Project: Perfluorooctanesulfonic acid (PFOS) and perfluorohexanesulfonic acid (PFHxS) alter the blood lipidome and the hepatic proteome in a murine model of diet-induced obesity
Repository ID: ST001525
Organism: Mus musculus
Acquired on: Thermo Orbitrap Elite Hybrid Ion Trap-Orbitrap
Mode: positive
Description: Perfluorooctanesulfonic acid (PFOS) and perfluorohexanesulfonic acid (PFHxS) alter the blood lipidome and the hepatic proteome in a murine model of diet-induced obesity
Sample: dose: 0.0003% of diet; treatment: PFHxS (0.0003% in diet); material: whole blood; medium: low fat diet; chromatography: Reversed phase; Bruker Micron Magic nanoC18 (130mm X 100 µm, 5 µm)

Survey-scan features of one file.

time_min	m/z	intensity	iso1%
34.78	387.087	1.7e3	-
34.78	395.168	1.0e3	-
34.78	433.219	1.0e3	-
34.78	376.704	7.9e2	-
34.78	376.644	7.8e2	-
34.84	636.128	2.7e3	-
34.84	350.144	1.7e3	-
34.84	630.190	1.4e3	-
34.84	851.249	8.7e2	-
34.84	376.568	8.5e2	-
34.84	361.104	7.6e2	-
34.84	532.375	6.7e2	-
34.92	489.106	5.3e3	-
34.92	405.261	1.5e3	-
34.92	441.104	1.4e3	-
34.92	375.848	1.4e3	-
34.92	376.766	1.1e3	-
34.92	439.136	8.4e2	-
34.92	425.110	7.6e2	-
34.92	473.093	6.2e2	-
34.97	563.126	1.9e3	-
34.97	360.062	1.2e3	-
34.97	502.086	1.2e3	-
34.97	376.676	1.0e3	-
34.97	376.553	9.9e2	-
34.97	375.900	9.4e2	-
34.99	628.192	4.4e3	-
34.99	439.230	1.4e3	-
34.99	376.711	1.1e3	-
34.99	375.883	1.0e3	-
34.99	375.810	1.0e3	-
34.99	376.598	9.2e2	-
34.99	777.231	8.9e2	-
34.99	375.859	8.7e2	-
35.02	556.171	2.7e3	42
35.02	375.970	1.9e3	-
35.02	608.366	1.0e3	-
35.02	376.648	9.5e2	-
35.02	595.135	9.3e2	-
35.02	376.748	9.2e2	-
35.02	696.419	8.6e2	-
35.02	652.894	7.5e2	-
35.04	376.544	1.4e3	-
35.04	367.245	1.4e3	-
35.04	554.094	1.3e3	-
35.04	375.302	9.9e2	-
35.04	376.775	8.4e2	-
35.04	630.381	8.2e2	-
35.04	671.897	8.0e2	-
35.04	383.097	7.4e2	-
35.04	358.282	7.0e2	-
35.08	532.113	2.4e3	46
35.08	376.719	1.5e3	-
35.08	536.332	1.5e3	-
35.08	376.728	1.4e3	-
35.08	470.086	1.2e3	-
35.08	376.806	1.2e3	-
35.08	376.590	8.9e2	-
35.08	387.235	8.2e2	-
35.08	631.190	8.2e2	-
35.08	375.944	8.0e2	-
35.08	375.735	7.9e2	-
35.08	507.083	7.9e2	-
35.08	397.746	7.8e2	-
35.08	435.134	7.6e2	-
35.08	459.023	7.6e2	-
35.12	629.193	2.3e3	-
35.12	564.106	1.9e3	-
35.12	575.103	1.7e3	47
35.12	453.245	1.4e3	-
35.12	850.249	1.2e3	-
35.12	376.735	1.1e3	-
35.12	375.684	9.8e2	-
35.12	580.104	7.1e2	-
35.12	363.251	7.0e2	-
35.14	500.312	2.8e3	22
35.14	702.211	2.0e3	50
35.14	445.270	1.2e3	-
35.14	605.135	9.4e2	-
35.14	375.951	8.7e2	-
35.16	518.322	3.2e3	31
35.16	608.390	9.7e2	-
35.16	443.047	7.9e2	-
35.16	385.005	7.4e2	-
35.20	563.105	5.4e3	-
35.20	788.611	1.8e3	-
35.20	369.086	1.4e3	-
35.20	391.246	1.4e3	-
35.20	776.230	1.1e3	-
35.20	376.577	1.0e3	-
35.20	537.337	9.3e2	-
35.20	621.075	8.7e2	-
35.20	552.018	7.5e2	-
35.26	635.127	5.3e3	-
35.26	550.311	2.3e3	-
35.26	361.162	6.8e2	-
35.31	395.063	7.9e3	-
35.31	551.106	3.6e3	41
35.31	573.088	2.5e3	-
35.31	439.088	2.1e3	-
35.31	375.873	1.5e3	-
35.31	435.271	1.2e3	-
35.31	851.249	8.3e2	-
35.31	358.281	8.0e2	-
35.31	379.208	6.0e2	-
35.35	562.128	6.0e3	-
35.35	634.148	5.7e3	-
35.35	565.104	7.7e2	-
35.35	375.712	7.5e2	-
35.41	621.415	1.5e3	-
35.41	403.174	1.4e3	-
35.41	376.829	1.3e3	-
35.41	709.165	1.1e3	-
35.41	376.769	9.5e2	-
35.41	367.086	9.1e2	-
35.41	375.699	8.7e2	-
35.43	413.096	6.9e3	-
35.43	376.801	1.1e3	-
35.43	709.146	9.7e2	-
35.43	375.946	6.6e2	-
35.49	707.166	2.9e3	-
35.49	403.138	2.4e3	-
35.49	788.612	2.1e3	-
35.49	427.117	1.3e3	-
35.49	375.888	1.3e3	-
35.49	534.214	8.5e2	-
35.49	599.266	7.8e2	-
35.49	365.230	6.7e2	-
35.53	633.148	1.3e4	-
35.53	384.097	4.4e3	-
35.53	376.627	1.6e3	-
35.53	376.607	1.2e3	-
35.53	375.894	1.0e3	-
35.53	445.313	8.2e2	-
35.53	398.789	6.8e2	-
35.53	638.126	6.3e2	-
35.53	783.185	6.3e2	-
35.55	359.063	9.1e3	-
35.55	359.101	5.9e3	-
35.55	635.146	3.7e3	-
35.55	443.232	3.0e3	-
35.55	564.107	1.3e3	-
35.55	773.586	8.2e2	-
35.55	398.715	7.5e2	-
35.55	455.349	7.2e2	-
35.55	389.305	6.9e2	-
35.55	1072.306	6.8e2	-
35.60	489.112	1.8e3	-
35.60	375.772	1.8e3	-
35.60	524.312	1.2e3	-
35.60	375.728	1.1e3	-
35.60	397.705	9.2e2	-
35.60	376.635	8.1e2	-
35.60	851.250	7.9e2	-
35.60	507.083	7.0e2	-
35.60	405.224	6.7e2	-
35.60	398.723	6.7e2	-
35.68	532.112	3.9e3	25
35.68	376.764	1.5e3	-
35.68	376.642	1.4e3	-
35.68	443.112	1.2e3	-
35.68	524.273	1.0e3	-
35.68	744.588	6.5e2	-
35.68	857.204	6.2e2	-
35.72	375.828	2.4e3	-
35.72	365.284	2.2e3	-
35.72	375.755	1.5e3	-
35.72	383.215	1.3e3	-
35.72	397.772	1.1e3	-
35.72	430.220	9.6e2	-
35.72	815.212	9.4e2	-
35.72	385.273	7.3e2	-
35.72	441.104	7.2e2	-
35.74	416.051	2.2e3	-
35.74	375.795	1.2e3	-
35.74	351.157	1.1e3	-
35.74	361.273	1.0e3	-
35.74	375.899	1.0e3	-
35.74	419.037	7.5e2	-
35.76	417.039	2.0e3	-
35.76	375.957	2.0e3	-
35.76	359.070	1.9e3	-
35.76	375.939	1.1e3	-
35.76	413.006	8.0e2	-
35.76	376.849	7.7e2	-
35.76	397.719	6.3e2	-
35.79	376.610	1.4e3	-
35.79	375.802	1.3e3	-
35.79	376.676	1.2e3	-
35.79	376.569	1.0e3	-
35.79	375.302	1.0e3	-
35.81	429.217	3.3e3	-
35.81	376.702	1.8e3	-
35.81	375.931	1.7e3	-
35.81	433.255	8.2e2	-
35.81	398.749	7.1e2	-
35.81	358.282	6.9e2	-
35.84	375.856	2.2e3	-
35.84	405.165	1.9e3	-
35.84	375.864	1.7e3	-
